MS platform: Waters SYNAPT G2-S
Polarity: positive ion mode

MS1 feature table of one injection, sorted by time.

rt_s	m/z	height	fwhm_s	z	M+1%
1337	348.067	6.5e2	36	-	-
1337	392.814	6.3e2	60	-	-
1337	218.868	5.1e2	190	-	-
1337	235.169	4.3e2	12	-	-
1337	191.931	3.6e2	84	-	-
1337	467.795	3.4e2	52	-	-
1337	340.840	3.0e2	97	-	-
1337	397.801	2.7e2	36	-	-
1337	474.771	2.6e2	48	-	-
1337	352.830	2.3e2	56	-	-
1337	264.865	2.1e2	24	-	-
1337	332.947	2.1e2	36	-	-
1337	229.892	2.1e2	80	-	-
1337	394.788	2.0e2	43	-	-
1337	485.764	2.0e2	33	-	-
1337	222.908	1.9e2	28	-	-
1337	479.751	1.9e2	36	-	-
1340	192.932	5.0e2	33	-	-
1340	241.885	4.7e2	87	-	-
1340	337.861	4.7e2	84	-	-
1340	139.988	3.9e2	100	-	-
1340	538.277	2.7e2	52	-	-
1340	409.820	2.6e2	67	-	-
1340	149.927	2.6e2	100	-	-
1340	141.984	2.0e2	44	-	-
1340	407.793	1.9e2	33	-	-
1340	284.878	1.9e2	31	-	-
1340	199.181	1.8e2	23	-	-
1340	358.844	1.7e2	43	-	-
1340	554.252	1.6e2	39	-	-
1340	455.791	1.5e2	43	-	-
1344	286.880	3.5e2	128	-	-
1344	470.800	2.7e2	31	-	-
1344	380.825	2.5e2	33	-	-
1344	137.964	2.3e2	48	-	-
1349	362.926	6.6e2	60	-	-
1349	396.792	5.5e2	75	-	-
1349	477.781	3.2e2	48	-	-
1349	266.916	2.7e2	87	-	-
1349	164.929	2.7e2	84	-	-
1349	209.938	2.6e2	60	-	-
1349	323.832	2.5e2	79	-	-
1349	226.903	2.2e2	41	-	-
1349	356.807	2.2e2	28	-	-
1352	251.900	3.5e2	72	-	-
1352	375.815	3.2e2	56	-	-
1352	369.823	2.9e2	69	-	-
1352	477.772	2.4e2	48	-	-
1352	312.846	2.4e2	33	-	-
1352	198.903	1.8e2	28	-	-
1352	199.892	1.4e2	31	-	-
1352	541.752	1.4e2	48	-	-
1357	158.964	9.3e2	67	-	-
1357	219.936	4.8e2	20	-	-
1357	170.928	3.4e2	49	-	-
1357	276.903	2.5e2	41	-	-
1357	538.285	2.2e2	52	-	-
1357	216.943	2.1e2	48	-	-
1357	177.902	2.1e2	95	-	-
1357	296.868	2.1e2	56	-	-
1360	341.840	4.2e2	92	-	-
1360	469.791	3.4e2	152	-	-
1360	225.914	2.2e2	67	-	-
1360	412.763	1.8e2	36	-	-
1365	365.105	7.0e2	92	-	-
1365	318.859	6.2e2	48	-	-
1365	257.889	5.0e2	28	-	-
1365	292.862	3.1e2	43	-	-
1365	325.868	3.0e2	51	-	-
1365	365.834	2.6e2	23	-	-
1365	492.779	2.5e2	28	-	-
1365	196.894	2.3e2	39	-	-
1365	168.917	2.1e2	87	-	-
1365	153.918	1.3e2	33	-	-
1368	179.918	7.0e2	131	-	-
1368	311.833	4.7e2	43	-	-
1368	330.847	3.9e2	100	-	-
1368	223.909	3.5e2	67	-	-
1368	297.840	3.2e2	56	-	-
1368	424.895	3.0e2	146	-	-
1368	193.916	2.4e2	52	-	-
1368	484.763	2.3e2	103	-	-
1368	114.971	2.3e2	56	-	-
1368	389.811	2.2e2	59	-	-
1372	173.930	4.7e2	51	-	-
1372	229.140	3.1e2	108	-	-
1372	178.124	2.3e2	115	-	-
1372	253.909	1.4e2	36	-	-
1376	385.847	6.8e2	72	1	18
1376	362.930	4.0e2	28	-	-
1376	429.764	3.0e2	52	-	-
1376	264.864	2.9e2	52	-	-
1376	219.058	2.9e2	44	-	-
1376	260.887	2.7e2	64	-	-
1376	408.827	2.7e2	36	-	-
1376	418.882	2.0e2	35	-	-
1376	166.933	1.3e2	36	-	-
1376	334.887	1.2e2	35	-	-
1380	290.862	5.8e2	52	-	-
1380	367.825	5.0e2	77	-	-
1380	286.920	4.2e2	103	-	-
1380	411.759	3.3e2	41	-	-
1380	173.871	3.2e2	128	-	-
1380	268.877	2.4e2	56	-	-
1380	314.841	2.0e2	33	-	-
1380	408.821	1.9e2	52	-	-
1380	262.921	1.7e2	56	-	-
1380	459.767	1.6e2	31	-	-
1385	311.838	5.9e2	39	-	-
1385	246.891	4.9e2	59	-	-
1385	258.884	4.1e2	52	-	-
1385	256.928	3.3e2	28	-	-
1385	216.938	3.0e2	64	-	-
1385	235.872	2.7e2	48	-	-
1385	309.855	2.5e2	36	-	-
1385	336.860	2.4e2	48	-	-
1385	194.936	2.1e2	39	-	-
1388	187.127	3.0e2	56	-	-
1388	217.105	2.9e2	41	-	-
1388	230.957	2.0e2	44	-	-
1388	236.906	1.6e2	39	-	-
1393	218.928	1.0e3	162	-	-
1393	347.851	6.3e2	48	-	-
1393	301.848	5.0e2	116	-	-
1393	363.863	4.6e2	56	-	-
1393	242.923	3.9e2	28	-	-
1393	297.834	3.0e2	69	-	-
1393	350.824	3.0e2	180	-	-
1393	447.809	3.0e2	36	-	-
1393	312.843	2.5e2	52	-	-
1393	316.870	2.3e2	49	-	-
1393	468.755	2.0e2	36	-	-
1396	262.857	5.9e2	39	-	-
1396	295.872	5.5e2	63	-	-
1396	391.814	4.2e2	175	-	-
1396	185.888	3.4e2	48	-	-
1396	424.790	2.8e2	72	-	-
1396	337.857	2.7e2	36	-	-
1396	263.860	2.2e2	44	-	-
1396	462.265	2.0e2	71	-	-
1396	419.777	1.9e2	39	-	-
1400	194.911	3.2e2	24	-	-
1400	397.795	3.1e2	39	-	-
1400	332.849	3.1e2	69	-	-
1400	291.863	3.1e2	71	-	-
1400	341.834	2.6e2	31	-	-
1400	131.951	2.2e2	28	-	-
1400	335.829	1.9e2	39	-	-
1400	165.939	1.6e2	43	-	-
1404	156.044	5.9e2	33	-	-
1404	168.926	3.5e2	31	-	-
1404	402.813	3.4e2	52	-	-
1404	399.807	3.4e2	20	-	-
1404	241.889	3.1e2	67	-	-
1404	387.840	2.7e2	67	-	-
1404	376.846	2.4e2	24	-	-
1404	367.802	2.4e2	52	-	-
1404	371.829	1.9e2	36	-	-
1408	178.910	4.5e2	95	-	-
1408	345.855	4.1e2	56	-	-
1408	191.917	3.3e2	75	-	-
1408	264.860	2.8e2	52	-	-
1408	354.874	2.8e2	64	-	-
1408	210.113	2.4e2	39	-	-
1408	179.907	2.1e2	39	-	-
1408	244.909	1.9e2	43	-	-
1408	389.778	1.4e2	28	-	-
1412	270.917	3.5e2	43	-	-
1412	242.884	3.2e2	52	-	-
1412	219.056	2.7e2	48	-	-
1412	373.816	2.5e2	52	-	-
1412	320.860	2.4e2	28	-	-
1412	325.858	2.3e2	31	-	-
1412	434.777	2.2e2	48	-	-
1412	276.908	1.9e2	44	-	-
1412	386.808	1.5e2	33	-	-
1416	241.881	5.7e2	72	-	-
1416	389.809	3.6e2	23	-	-
1416	224.128	3.1e2	80	-	-
1416	202.895	2.7e2	64	-	-
1416	243.882	1.7e2	28	-	-
1421	218.929	9.1e2	72	-	-
1421	246.861	5.8e2	41	-	-
1421	401.810	4.0e2	28	-	-
1421	295.832	3.7e2	56	-	-
1421	334.824	3.6e2	48	-	-
1421	209.942	3.3e2	75	-	-
1421	461.774	3.1e2	48	-	-
1421	247.885	2.8e2	39	-	-
1421	457.769	2.4e2	31	-	-
1421	355.070	2.2e2	28	-	-
1421	492.773	2.2e2	28	-	-
1421	507.781	1.8e2	36	-	-
1421	556.723	1.7e2	35	-	-
1421	294.836	1.7e2	24	-	-
1421	234.931	1.7e2	28	-	-
1421	411.761	1.6e2	33	-	-
1421	259.886	1.6e2	28	-	-
1424	269.906	4.0e2	28	-	-
1424	377.854	2.9e2	36	-	-
1424	186.901	2.5e2	84	-	-
1424	165.923	2.4e2	95	-	-
1424	196.908	2.3e2	31	-	-
1424	467.790	2.1e2	48	-	-
1424	371.835	1.9e2	51	-	-
1424	170.097	1.8e2	80	-	-
1424	290.854	1.8e2	31	-	-
1424	429.768	1.8e2	56	-	-
1424	486.761	1.2e2	39	-	-
1427	275.887	5.4e2	128	-	-
1427	363.859	4.5e2	36	-	-
1427	184.890	4.4e2	36	-	-
1427	329.840	4.3e2	33	-	-
1427	225.910	3.2e2	31	-	-
1427	137.964	3.1e2	43	-	-
1427	447.812	2.9e2	67	-	-
1427	324.835	2.7e2	59	-	-
1427	305.868	2.6e2	92	-	-
1427	395.795	1.9e2	44	-	-
1427	319.851	1.8e2	43	-	-
1427	403.807	1.8e2	52	-	-
1432	262.862	8.2e2	75	-	-
1432	116.932	5.4e2	31	-	-
1432	340.844	3.1e2	80	-	-
1432	338.864	2.3e2	67	-	-
1432	202.888	2.2e2	28	-	-
1432	454.790	2.1e2	48	-	-
1432	177.128	2.0e2	36	-	-
1436	245.894	7.7e2	139	-	-
1436	308.869	6.4e2	67	-	-
1436	216.942	3.8e2	51	-	-
1436	192.930	3.4e2	28	-	-
1436	102.014	3.3e2	84	-	-
1436	232.892	3.1e2	20	-	-
1436	386.839	3.1e2	41	-	-
1436	281.865	2.9e2	48	-	-
1436	273.890	2.9e2	72	-	-
1436	260.890	2.5e2	64	-	-
1436	248.888	2.4e2	36	-	-
1436	257.882	2.4e2	39	-	-
1436	341.830	2.3e2	48	-	-
1436	189.945	2.0e2	67	-	-
1436	252.911	2.0e2	51	-	-
1436	445.803	1.9e2	48	-	-
1436	468.755	1.9e2	64	-	-
1436	349.850	1.7e2	64	-	-
1440	335.866	7.2e2	28	-	-
1440	192.940	4.5e2	84	-	-
1440	397.798	3.4e2	51	-	-
1440	169.907	3.1e2	28	-	-
1440	325.866	3.0e2	24	-	-
1440	203.053	2.8e2	99	-	-
1440	268.876	2.8e2	28	-	-
1440	467.798	2.4e2	39	-	-
1440	256.926	2.2e2	36	-	-
1440	365.824	2.0e2	51	-	-
1440	350.821	1.9e2	20	-	-
1440	368.834	1.9e2	23	-	-
1444	223.905	3.4e2	80	-	-
1444	218.871	2.8e2	44	-	-
1444	149.927	2.7e2	77	-	-
1444	219.930	2.6e2	48	-	-
1444	408.827	2.6e2	31	-	-
1444	453.786	1.9e2	24	-	-
1449	226.902	3.2e2	31	-	-
1449	251.905	2.8e2	36	-	-
1449	246.865	2.5e2	44	-	-
1449	462.780	2.3e2	56	-	-
1449	197.909	2.2e2	79	-	-
1449	242.889	1.9e2	59	-	-
1452	234.901	5.5e2	61	-	-
1452	263.870	2.9e2	71	-	-
1452	407.788	2.4e2	79	-	-
1452	319.818	2.3e2	36	-	-
1452	235.171	2.0e2	56	-	-
1452	370.050	1.9e2	28	-	-
1452	144.930	1.9e2	36	-	-
1452	135.045	1.8e2	48	-	-
1455	267.880	4.3e2	31	-	-
1455	323.832	3.1e2	61	-	-
1455	179.912	2.8e2	16	-	-
1455	243.885	2.6e2	36	-	-
1455	153.911	2.1e2	84	-	-
1460	363.866	3.4e2	51	-	-
1460	270.913	3.3e2	41	-	-
1460	362.819	2.3e2	44	-	-
1460	485.761	2.1e2	36	-	-
1460	480.280	2.0e2	28	-	-
1460	263.888	1.9e2	31	-	-
1460	434.783	1.8e2	44	-	-
1460	332.950	1.7e2	39	-	-
1460	317.817	1.6e2	28	-	-
1460	464.780	1.6e2	39	-	-
1463	308.865	4.7e2	44	-	-
1463	273.893	3.7e2	20	-	-
1463	185.884	2.5e2	64	-	-
1463	387.837	2.5e2	52	-	-
1463	230.956	1.9e2	44	-	-
1468	234.868	2.6e2	52	-	-
1468	405.843	2.2e2	31	-	-
1468	330.877	1.9e2	48	-	-
1468	408.786	1.7e2	20	-	-
1472	385.835	4.3e2	28	-	-
1472	439.793	4.2e2	49	-	-
1472	280.873	3.7e2	36	-	-
1472	222.908	2.8e2	52	-	-
1472	461.768	2.6e2	52	-	-
1472	198.939	2.5e2	39	-	-
1472	132.048	1.9e2	48	-	-
1476	295.840	5.4e2	36	-	-
1476	179.065	1.5e2	31	-	-
1483	168.924	4.4e2	15	-	-
